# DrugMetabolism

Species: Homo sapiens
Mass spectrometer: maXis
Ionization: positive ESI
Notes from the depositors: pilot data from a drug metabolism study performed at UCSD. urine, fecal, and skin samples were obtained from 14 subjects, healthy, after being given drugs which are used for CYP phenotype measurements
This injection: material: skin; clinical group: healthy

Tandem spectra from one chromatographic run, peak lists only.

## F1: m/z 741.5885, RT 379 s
(175.135 20)
(199.166 21)
(291.222 19)
(323.260 22)
(721.544 18)
(737.557 35)
(738.550 47)
(738.590 28)
(739.569 574)
(741.585 1000)

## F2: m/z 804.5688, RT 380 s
(117.088 714)
(157.100 679)
(175.131 1000)
(186.121 932)
(215.145 751)
(244.163 703)
(447.289 546)
(505.337 661)
(621.418 543)
(801.600 533)

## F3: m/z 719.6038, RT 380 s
(117.088 325)
(239.148 308)
(325.277 493)
(421.354 1000)
(422.356 330)
(551.327 355)
(607.387 290)
(663.454 632)
(716.531 525)
(717.542 510)

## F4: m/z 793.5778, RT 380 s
(108.082 387)
(115.072 325)
(117.087 653)
(137.104 526)
(166.126 372)
(175.131 1000)
(204.152 446)
(233.174 939)
(262.196 432)
(291.218 482)

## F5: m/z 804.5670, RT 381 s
(117.086 898)
(175.130 945)
(186.122 1000)
(215.145 653)
(244.165 760)
(273.185 614)
(447.294 698)
(505.340 588)
(621.419 688)
(679.465 558)

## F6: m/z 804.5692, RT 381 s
(117.087 684)
(175.130 647)
(186.122 969)
(215.144 1000)
(244.165 992)
(273.186 655)
(302.207 479)
(331.227 463)
(447.292 514)
(563.376 490)

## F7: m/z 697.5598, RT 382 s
(199.169 37)
(279.233 26)
(694.470 22)
(694.534 58)
(694.586 19)
(695.543 633)
(697.558 1000)

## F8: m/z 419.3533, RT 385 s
(95.082 14)
(125.056 16)
(137.095 16)
(141.053 33)
(153.052 464)
(154.057 41)
(180.987 16)
(239.147 29)
(417.371 21)
(419.353 1000)

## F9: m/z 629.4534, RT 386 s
(115.108 145)
(117.087 119)
(151.093 122)
(173.153 181)
(214.152 150)
(323.297 117)
(325.275 186)
(333.298 203)
(626.504 175)
(627.481 1000)

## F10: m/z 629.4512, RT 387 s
(115.110 110)
(151.095 82)
(173.153 113)
(185.133 157)
(214.154 91)
(243.173 58)
(323.299 69)
(333.299 93)
(626.518 107)
(627.480 1000)

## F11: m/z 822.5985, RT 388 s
(99.076 371)
(108.081 359)
(117.088 862)
(137.101 510)
(166.125 376)
(175.129 1000)
(204.152 416)
(233.174 943)
(291.216 476)
(819.562 476)

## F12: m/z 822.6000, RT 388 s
(115.072 375)
(117.087 616)
(137.104 381)
(166.126 308)
(175.131 624)
(204.153 396)
(233.176 1000)
(262.196 379)
(291.216 469)
(819.558 408)

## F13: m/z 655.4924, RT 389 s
(411.364 1000)
(412.364 413)
(413.359 58)
(652.524 114)
(653.532 969)

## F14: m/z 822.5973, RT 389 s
(99.077 355)
(108.082 414)
(115.072 393)
(117.087 859)
(166.125 399)
(175.132 989)
(204.152 444)
(233.175 1000)
(262.195 513)
(291.217 484)

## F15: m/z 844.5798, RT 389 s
(117.087 34)
(175.128 42)
(291.209 34)
(499.333 36)
(840.628 51)
(841.541 328)
(841.622 108)
(842.084 54)
(842.548 174)
(844.580 1000)

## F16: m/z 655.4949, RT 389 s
(339.295 35)
(401.227 77)
(411.301 32)
(411.363 808)
(412.366 381)
(413.368 78)
(651.517 37)
(652.516 105)
(653.531 1000)

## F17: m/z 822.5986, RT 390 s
(101.092 358)
(117.087 753)
(137.103 366)
(157.119 352)
(166.126 432)
(175.131 1000)
(204.153 485)
(233.173 937)
(262.197 370)
(291.217 487)

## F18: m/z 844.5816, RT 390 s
(233.174 27)
(365.137 36)
(489.340 26)
(679.455 27)
(841.540 180)
(841.608 61)
(842.100 67)
(842.552 91)
(842.607 68)
(844.577 1000)

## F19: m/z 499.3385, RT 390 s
(81.066 26)
(138.124 47)
(153.117 29)
(250.252 29)
(251.256 31)
(465.397 31)
(478.461 50)
(496.402 87)
(497.404 178)
(499.339 1000)

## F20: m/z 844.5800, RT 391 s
(108.084 25)
(117.089 22)
(157.117 19)
(186.123 22)
(841.538 161)
(841.594 59)
(842.101 48)
(842.541 85)
(842.597 75)
(844.580 1000)

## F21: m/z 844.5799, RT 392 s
(233.173 17)
(389.244 22)
(447.293 25)
(679.461 17)
(841.540 88)
(841.632 34)
(842.103 53)
(842.545 55)
(842.600 73)
(844.579 1000)

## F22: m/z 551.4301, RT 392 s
(91.049 480)
(99.075 104)
(108.082 186)
(115.071 347)
(117.088 323)
(137.105 137)
(175.130 218)
(233.172 150)
(269.247 1000)
(270.251 158)

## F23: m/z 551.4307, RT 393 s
(87.039 123)
(91.049 600)
(108.081 380)
(115.071 220)
(117.087 503)
(137.104 180)
(175.131 274)
(233.174 177)
(269.247 1000)
(270.251 231)

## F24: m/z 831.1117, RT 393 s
(117.087 608)
(175.131 634)
(186.122 955)
(215.143 1000)
(244.164 866)
(273.186 861)
(302.207 608)
(447.294 642)
(505.337 639)
(621.419 617)

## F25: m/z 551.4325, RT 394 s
(87.038 289)
(91.049 859)
(99.075 215)
(108.082 804)
(115.072 452)
(117.087 1000)
(166.126 207)
(175.130 578)
(233.173 329)
(269.248 993)

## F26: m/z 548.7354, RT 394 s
(91.049 423)
(108.080 875)
(115.072 414)
(117.087 1000)
(137.102 473)
(157.119 289)
(166.127 489)
(175.130 870)
(269.245 831)
(291.216 294)

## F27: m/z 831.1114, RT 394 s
(117.087 625)
(175.132 772)
(186.123 1000)
(215.144 879)
(244.165 973)
(273.187 877)
(302.207 606)
(447.294 718)
(679.460 649)
(737.504 607)

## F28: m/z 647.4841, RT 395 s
(115.070 273)
(115.108 638)
(117.087 1000)
(173.153 329)
(175.132 329)
(233.174 376)
(644.462 477)
(645.458 248)
(645.516 394)
(647.483 324)

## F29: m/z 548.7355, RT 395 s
(99.077 337)
(108.082 1000)
(115.072 267)
(117.087 942)
(137.103 517)
(157.118 230)
(175.131 899)
(233.176 445)
(269.250 297)
(545.428 227)

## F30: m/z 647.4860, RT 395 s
(115.108 439)
(117.088 1000)
(173.152 782)
(175.131 860)
(231.193 192)
(233.173 579)
(291.215 223)
(349.256 216)
(644.468 548)
(645.470 713)

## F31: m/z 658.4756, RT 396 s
(81.026 354)
(115.107 753)
(117.088 385)
(173.150 1000)
(185.131 510)
(214.154 761)
(231.193 698)
(243.178 366)
(655.513 612)
(658.468 561)

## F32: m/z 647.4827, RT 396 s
(115.072 120)
(115.108 708)
(117.087 1000)
(118.091 113)
(173.152 695)
(175.133 513)
(233.175 483)
(291.215 112)
(644.467 225)
(645.467 511)

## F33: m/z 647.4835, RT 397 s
(115.070 141)
(115.107 391)
(117.087 1000)
(173.151 273)
(175.130 514)
(176.134 134)
(233.176 236)
(644.464 256)
(645.470 377)
(647.477 200)

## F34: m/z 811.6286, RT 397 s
(117.087 31)
(175.132 37)
(177.112 17)
(233.174 34)
(269.247 21)
(307.264 113)
(308.267 35)
(808.678 16)
(809.609 160)
(811.625 1000)

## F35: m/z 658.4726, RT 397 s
(81.027 315)
(115.108 882)
(117.088 382)
(173.149 541)
(185.134 329)
(214.153 1000)
(243.178 691)
(655.509 862)
(656.516 430)
(658.473 427)

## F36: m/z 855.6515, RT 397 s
(108.082 57)
(117.087 90)
(175.131 84)
(233.174 78)
(262.198 47)
(291.213 54)
(307.262 89)
(852.073 53)
(853.638 256)
(855.652 1000)

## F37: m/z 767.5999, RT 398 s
(99.077 13)
(173.117 14)
(307.262 147)
(308.268 32)
(411.367 18)
(445.303 13)
(764.517 16)
(764.559 17)
(765.580 132)
(767.601 1000)

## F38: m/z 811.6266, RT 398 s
(175.135 12)
(177.111 20)
(215.136 12)
(307.263 117)
(308.268 40)
(807.591 20)
(808.538 14)
(808.594 21)
(809.610 195)
(811.626 1000)

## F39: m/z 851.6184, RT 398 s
(115.072 330)
(117.087 736)
(166.124 405)
(175.132 710)
(204.153 450)
(227.201 409)
(233.174 790)
(262.196 341)
(291.213 590)
(307.264 1000)

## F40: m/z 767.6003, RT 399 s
(117.089 15)
(175.133 13)
(177.109 17)
(307.262 135)
(308.273 24)
(764.520 22)
(764.572 32)
(764.855 15)
(765.583 156)
(767.602 1000)

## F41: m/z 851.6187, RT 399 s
(108.081 470)
(117.088 695)
(137.104 405)
(157.121 365)
(175.129 966)
(227.202 578)
(233.173 1000)
(291.218 727)
(307.264 709)
(349.259 429)

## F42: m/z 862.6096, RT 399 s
(99.076 494)
(115.071 511)
(117.087 864)
(175.131 602)
(186.124 707)
(215.143 523)
(233.176 799)
(244.166 693)
(307.263 1000)
(859.077 470)

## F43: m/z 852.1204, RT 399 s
(108.082 396)
(115.072 397)
(117.087 857)
(166.127 318)
(175.131 1000)
(204.153 385)
(233.175 787)
(262.195 502)
(291.215 439)
(307.264 344)

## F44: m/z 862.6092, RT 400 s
(101.092 725)
(175.130 903)
(186.123 1000)
(215.144 716)
(244.165 693)
(273.185 738)
(621.416 719)
(679.458 833)
(737.498 738)
(859.085 818)

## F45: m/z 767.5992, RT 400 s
(115.069 12)
(166.128 13)
(307.264 144)
(308.268 39)
(411.363 11)
(763.571 17)
(764.512 12)
(764.848 16)
(765.587 207)
(767.600 1000)

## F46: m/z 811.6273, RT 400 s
(117.085 14)
(215.145 13)
(227.202 46)
(307.264 76)
(308.267 22)
(807.667 15)
(808.607 10)
(808.678 11)
(809.610 263)
(811.626 1000)

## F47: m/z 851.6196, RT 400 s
(115.072 442)
(117.087 662)
(137.104 308)
(157.119 313)
(166.125 283)
(175.130 1000)
(204.153 440)
(233.174 932)
(262.196 554)
(291.216 504)

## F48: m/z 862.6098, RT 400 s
(117.087 854)
(157.119 576)
(175.130 677)
(186.122 875)
(215.145 620)
(244.165 1000)
(273.186 852)
(302.207 549)
(737.501 604)
(859.081 712)

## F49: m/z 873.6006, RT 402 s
(175.133 24)
(186.122 16)
(227.199 61)
(233.173 20)
(323.256 34)
(869.645 28)
(870.616 37)
(871.125 75)
(871.629 119)
(873.600 1000)

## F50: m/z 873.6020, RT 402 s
(117.085 30)
(175.132 27)
(186.122 23)
(227.201 27)
(323.257 22)
(621.414 29)
(870.113 24)
(871.125 48)
(871.635 127)
(873.601 1000)

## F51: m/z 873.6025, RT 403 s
(175.130 26)
(186.124 17)
(227.199 18)
(389.252 18)
(563.377 23)
(737.493 17)
(870.617 21)
(871.122 68)
(871.627 74)
(873.601 1000)

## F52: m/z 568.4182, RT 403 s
(108.082 258)
(115.072 84)
(117.087 350)
(137.104 152)
(166.124 84)
(175.132 239)
(233.174 75)
(291.219 97)
(411.363 1000)
(412.368 216)

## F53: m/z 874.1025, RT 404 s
(175.129 17)
(186.121 18)
(302.208 22)
(447.297 21)
(870.629 17)
(871.123 99)
(871.623 110)
(872.126 78)
(872.594 96)
(874.104 1000)

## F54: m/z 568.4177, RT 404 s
(99.076 96)
(108.082 220)
(115.071 81)
(117.088 307)
(137.104 97)
(166.125 67)
(175.131 230)
(233.175 99)
(411.363 1000)
(412.368 216)

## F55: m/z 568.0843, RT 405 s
(87.038 170)
(108.082 414)
(115.072 99)
(117.087 367)
(137.104 185)
(166.126 147)
(175.131 383)
(233.174 165)
(411.362 1000)
(412.366 228)

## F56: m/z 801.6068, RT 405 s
(117.088 33)
(227.200 43)
(307.259 28)
(323.259 25)
(631.438 25)
(797.516 43)
(797.616 29)
(798.610 34)
(799.618 38)
(801.606 1000)

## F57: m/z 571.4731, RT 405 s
(87.039 97)
(108.082 226)
(115.071 90)
(117.087 321)
(137.103 145)
(166.126 163)
(175.130 155)
(233.174 95)
(411.363 1000)
(412.367 432)

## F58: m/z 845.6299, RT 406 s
(108.082 37)
(117.086 55)
(137.104 60)
(157.118 39)
(175.132 96)
(227.202 33)
(233.174 61)
(262.194 34)
(291.218 36)
(845.631 1000)

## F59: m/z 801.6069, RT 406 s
(227.199 31)
(283.260 19)
(307.263 26)
(323.258 30)
(797.514 24)
(797.597 19)
(797.655 37)
(798.624 37)
(799.598 29)
(801.605 1000)

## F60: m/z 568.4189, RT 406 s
(101.093 190)
(108.083 885)
(115.070 178)
(117.088 1000)
(137.105 316)
(166.126 297)
(175.132 749)
(233.177 280)
(411.363 792)
(412.370 234)

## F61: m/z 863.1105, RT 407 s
(117.088 657)
(175.131 641)
(186.123 1000)
(215.144 956)
(244.166 799)
(273.186 884)
(447.295 614)
(621.420 629)
(679.458 705)
(737.500 753)

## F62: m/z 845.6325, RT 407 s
(108.082 37)
(117.087 79)
(137.103 61)
(175.131 63)
(228.204 31)
(233.175 55)
(262.193 28)
(291.219 33)
(841.547 39)
(845.633 1000)

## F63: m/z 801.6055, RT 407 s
(227.199 22)
(228.206 15)
(307.261 19)
(323.255 35)
(797.518 35)
(797.635 30)
(798.627 16)
(799.528 14)
(799.607 16)
(801.607 1000)

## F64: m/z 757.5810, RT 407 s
(175.129 32)
(228.206 22)
(307.258 24)
(411.362 36)
(753.601 31)
(754.488 27)
(754.584 24)
(754.619 25)
(755.570 42)
(757.580 1000)

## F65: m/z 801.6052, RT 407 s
(227.200 32)
(228.205 16)
(323.259 16)
(797.511 35)
(797.647 26)
(798.520 28)
(798.639 19)
(799.531 13)
(799.619 16)
(801.606 1000)

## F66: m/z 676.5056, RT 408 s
(115.071 223)
(115.108 369)
(117.087 1000)
(173.154 511)
(175.133 446)
(227.203 492)
(233.173 386)
(307.266 518)
(308.269 185)
(365.139 192)

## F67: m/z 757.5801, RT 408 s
(227.199 25)
(323.258 28)
(411.365 40)
(753.595 21)
(754.491 25)
(754.588 27)
(755.486 21)
(755.555 36)
(755.593 29)
(757.579 1000)

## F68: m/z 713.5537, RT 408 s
(307.262 15)
(323.254 44)
(709.544 12)
(709.595 12)
(710.468 56)
(710.569 35)
(711.473 25)
(711.535 75)
(711.996 14)
(713.554 1000)

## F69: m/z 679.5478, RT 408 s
(115.108 76)
(117.088 126)
(173.153 67)
(175.131 75)
(227.200 148)
(233.175 34)
(307.262 121)
(308.271 26)
(677.534 348)
(679.548 1000)

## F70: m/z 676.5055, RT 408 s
(101.094 153)
(115.107 486)
(117.088 708)
(173.152 474)
(174.154 128)
(175.131 373)
(227.200 1000)
(228.199 126)
(233.175 322)
(307.265 414)

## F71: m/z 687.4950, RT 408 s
(115.107 320)
(173.150 246)
(185.133 407)
(214.153 244)
(227.199 1000)
(307.263 946)
(308.268 463)
(685.511 309)
(685.547 252)
(687.491 302)

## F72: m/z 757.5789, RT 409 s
(227.197 25)
(323.258 25)
(411.362 31)
(753.489 18)
(753.627 19)
(754.495 22)
(754.591 27)
(754.626 24)
(755.586 28)
(757.580 1000)

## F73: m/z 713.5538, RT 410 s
(227.200 20)
(307.267 13)
(323.258 22)
(709.461 9)
(709.557 13)
(710.466 17)
(710.564 30)
(711.468 12)
(711.545 56)
(713.554 1000)

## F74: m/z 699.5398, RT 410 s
(227.196 14)
(228.203 12)
(307.264 26)
(323.258 107)
(324.258 30)
(412.366 14)
(696.483 18)
(696.559 22)
(697.556 102)
(699.538 1000)

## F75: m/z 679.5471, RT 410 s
(115.106 69)
(117.086 85)
(173.152 58)
(175.132 61)
(227.199 393)
(228.199 42)
(233.173 47)
(307.263 121)
(677.532 469)
(679.549 1000)

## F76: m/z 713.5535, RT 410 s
(227.197 16)
(307.264 13)
(323.259 23)
(543.390 12)
(709.556 9)
(709.621 7)
(710.470 23)
(710.568 15)
(711.540 33)
(713.554 1000)

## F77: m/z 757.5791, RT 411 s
(227.199 28)
(307.261 12)
(323.255 20)
(753.624 17)
(754.498 19)
(754.590 24)
(754.637 11)
(755.525 12)
(755.582 20)
(757.581 1000)

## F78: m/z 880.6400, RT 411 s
(108.082 301)
(115.072 304)
(117.087 873)
(175.130 1000)
(195.146 286)
(204.152 357)
(227.199 288)
(233.173 935)
(262.195 501)
(291.217 450)

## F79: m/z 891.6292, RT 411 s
(117.087 869)
(157.122 563)
(175.131 738)
(186.120 885)
(215.144 734)
(244.167 560)
(302.209 551)
(887.600 567)
(888.105 732)
(889.656 1000)

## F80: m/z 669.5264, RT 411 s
(91.049 87)
(115.071 33)
(117.087 45)
(227.199 18)
(269.247 126)
(270.248 24)
(666.443 23)
(666.541 31)
(667.511 107)
(669.528 1000)

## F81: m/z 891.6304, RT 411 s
(117.087 594)
(175.131 871)
(186.123 668)
(215.143 886)
(244.164 671)
(273.186 613)
(302.208 705)
(887.603 664)
(888.101 1000)
(889.656 995)

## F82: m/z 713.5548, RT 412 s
(227.198 17)
(228.203 16)
(229.200 7)
(307.266 7)
(323.261 17)
(543.387 9)
(710.467 15)
(710.587 11)
(711.548 22)
(713.553 1000)

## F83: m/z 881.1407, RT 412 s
(108.081 368)
(115.072 394)
(117.087 716)
(137.103 411)
(157.121 354)
(175.131 877)
(204.153 379)
(233.173 1000)
(262.196 409)
(291.217 614)

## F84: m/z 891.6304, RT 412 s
(117.087 762)
(175.131 1000)
(215.144 749)
(244.166 699)
(273.186 768)
(302.207 597)
(505.336 729)
(563.379 541)
(679.456 767)
(889.656 690)

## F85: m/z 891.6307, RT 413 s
(117.088 915)
(175.130 911)
(186.121 779)
(244.165 980)
(273.186 1000)
(447.292 806)
(505.334 806)
(679.460 846)
(737.499 933)
(888.096 762)

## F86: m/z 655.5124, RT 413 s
(137.105 17)
(216.788 16)
(323.258 110)
(324.259 28)
(473.347 26)
(634.574 41)
(652.583 26)
(653.534 121)
(653.593 19)
(655.512 1000)

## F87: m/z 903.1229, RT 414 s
(186.124 20)
(447.297 19)
(679.464 19)
(795.540 20)
(899.675 30)
(900.144 86)
(900.645 97)
(901.146 64)
(901.614 121)
(903.123 1000)

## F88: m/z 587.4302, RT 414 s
(87.038 179)
(99.076 167)
(108.082 609)
(115.069 199)
(117.087 1000)
(137.104 415)
(157.122 125)
(166.125 224)
(175.130 723)
(233.174 274)

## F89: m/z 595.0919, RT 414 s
(87.038 171)
(108.082 460)
(115.071 185)
(117.087 361)
(137.103 293)
(166.127 174)
(175.130 242)
(195.802 180)
(307.264 1000)
(505.334 199)

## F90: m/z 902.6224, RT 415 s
(117.088 16)
(186.122 20)
(621.420 19)
(679.459 16)
(737.504 18)
(899.628 18)
(899.675 27)
(900.142 105)
(900.644 134)
(902.622 1000)

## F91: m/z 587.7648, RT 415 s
(87.039 188)
(99.076 219)
(108.082 838)
(115.073 195)
(117.087 1000)
(137.104 383)
(166.125 203)
(175.130 573)
(227.200 357)
(233.174 383)

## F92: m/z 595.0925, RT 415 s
(108.082 537)
(117.087 426)
(137.104 406)
(166.127 245)
(175.132 406)
(186.120 238)
(215.146 290)
(233.171 236)
(307.265 1000)
(389.250 219)

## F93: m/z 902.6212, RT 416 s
(175.130 13)
(186.123 17)
(215.143 18)
(679.456 12)
(737.503 13)
(899.584 16)
(899.676 32)
(900.144 86)
(900.646 112)
(902.622 1000)

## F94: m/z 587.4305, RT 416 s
(87.039 266)
(99.076 280)
(108.082 978)
(115.071 357)
(117.087 963)
(137.104 647)
(166.127 263)
(175.131 1000)
(227.201 991)
(233.174 473)

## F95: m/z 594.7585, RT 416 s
(108.082 753)
(117.088 676)
(137.105 393)
(166.126 296)
(175.132 408)
(186.122 321)
(195.804 375)
(215.145 304)
(233.174 567)
(307.263 1000)

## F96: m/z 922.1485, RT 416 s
(117.088 502)
(175.130 738)
(215.143 855)
(244.165 1000)
(273.185 721)
(302.208 934)
(331.232 704)
(447.295 863)
(679.458 534)
(891.635 743)

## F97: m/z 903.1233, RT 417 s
(233.174 13)
(244.165 13)
(621.423 13)
(737.504 19)
(853.595 14)
(899.684 32)
(900.145 105)
(900.649 93)
(901.149 61)
(903.124 1000)

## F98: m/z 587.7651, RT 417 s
(87.039 191)
(99.075 139)
(108.081 558)
(115.072 256)
(117.088 805)
(137.104 302)
(166.127 289)
(175.132 608)
(227.199 1000)
(233.174 247)

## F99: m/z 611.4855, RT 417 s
(99.075 15)
(156.071 17)
(261.132 14)
(279.234 23)
(323.258 102)
(608.490 16)
(609.412 29)
(609.510 33)
(609.753 60)
(611.486 1000)

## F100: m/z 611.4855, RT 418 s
(87.038 42)
(117.086 60)
(165.087 38)
(297.240 51)
(323.258 221)
(608.518 47)
(609.411 60)
(609.505 147)
(609.751 68)
(611.486 1000)
